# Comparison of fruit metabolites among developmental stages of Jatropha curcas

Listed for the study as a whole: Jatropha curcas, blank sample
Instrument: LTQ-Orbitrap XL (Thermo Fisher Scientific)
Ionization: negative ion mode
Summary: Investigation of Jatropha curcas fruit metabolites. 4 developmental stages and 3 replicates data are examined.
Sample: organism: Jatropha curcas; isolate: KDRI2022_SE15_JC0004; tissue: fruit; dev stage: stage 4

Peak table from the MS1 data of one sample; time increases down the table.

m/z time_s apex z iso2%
661.398 14 7.9e4 - -
164.950 51 2.2e5 - -
193.035 64 1.2e5 - -
218.958 67 7.6e4 - -
199.061 69 7.6e4 - -
208.063 80 1.7e5 - -
199.062 83 8.3e4 - -
199.063 119 7.5e4 - -
350.109 128 9.6e4 - -
199.063 172 7.4e4 - -
577.310 181 7.9e4 - -
199.061 200 7.7e4 - -
267.967 206 7.8e4 - -
661.399 218 9.9e4 - -
133.014 227 1.3e5 - -
268.961 229 1.1e5 - -
266.964 237 6.3e5 - -
164.950 243 2.1e5 - -
349.098 255 8.3e4 - -
281.957 264 1.1e5 - -
638.041 280 2.0e5 - -
336.936 280 1.6e5 - -
636.045 280 1.5e5 - -
765.184 280 1.2e5 - -
508.902 280 1.1e5 - -
334.939 282 6.4e5 - -
322.941 282 1.7e5 1 -
148.950 282 1.5e5 - -
752.022 282 1.0e5 - -
879.165 282 9.8e4 - -
360.939 282 9.2e4 - -
446.922 283 6.7e5 1 95
562.898 283 2.5e5 1 -
450.916 283 1.7e5 - -
806.019 283 7.3e4 - -
690.042 285 3.4e5 1 44
262.930 285 2.0e5 - -
289.948 285 1.2e5 - -
659.891 287 1.2e5 - -
160.982 287 1.1e5 - -
676.878 287 9.8e4 1 -
804.022 287 9.5e4 - -
272.952 287 8.2e4 - -
733.376 287 7.9e4 2 -
902.348 288 1.7e5 2 -
817.862 288 1.2e5 2 -
716.880 288 1.1e5 2 -
961.338 288 9.5e4 - -
591.899 288 9.4e4 - -
1188.798 288 8.8e4 - -
1075.818 288 7.4e4 - -
702.880 290 1.9e5 2 -
873.853 290 1.6e5 1 57
476.918 290 1.5e5 1 -
829.862 290 1.4e5 2 -
530.414 290 1.2e5 2 -
715.881 290 1.1e5 2 -
931.844 290 1.1e5 1 43
390.940 290 1.0e5 - -
930.843 290 7.9e4 - -
426.918 290 7.5e4 - -
616.896 292 5.8e5 1 23
729.879 292 5.6e5 2 -
504.913 292 4.0e5 1 16
844.857 292 3.8e5 - -
390.933 292 3.8e5 - -
845.858 292 3.3e5 2 -
544.412 292 2.0e5 2 -
701.885 292 2.0e5 2 -
617.397 292 2.0e5 1 -
588.403 292 2.0e5 1 -
601.900 292 1.9e5 2 -
658.891 292 1.7e5 - -
615.399 292 1.7e5 - -
816.863 292 1.6e5 2 -
957.839 292 1.4e5 2 -
645.893 292 1.4e5 2 -
842.859 292 1.2e5 2 -
246.959 292 1.1e5 - -
1072.817 292 1.0e5 2 -
529.914 292 9.3e4 - -
660.389 292 8.8e4 2 -
944.342 292 8.8e4 2 -
245.964 292 8.6e4 - -
644.395 292 8.4e4 - -
921.845 292 8.1e4 - -
746.355 292 7.4e4 2 -
1015.329 292 7.4e4 2 -
615.899 293 6.7e5 2 -
730.877 293 6.1e5 2 -
558.909 293 5.9e5 2 -
672.889 293 4.6e5 2 -
728.879 293 4.0e5 2 -
501.419 293 3.3e5 - -
843.859 293 2.9e5 2 -
502.418 293 2.9e5 1 -
244.963 293 2.3e5 - -
102.989 293 2.2e5 - -
958.838 293 2.2e5 2 -
786.868 293 2.2e5 2 -
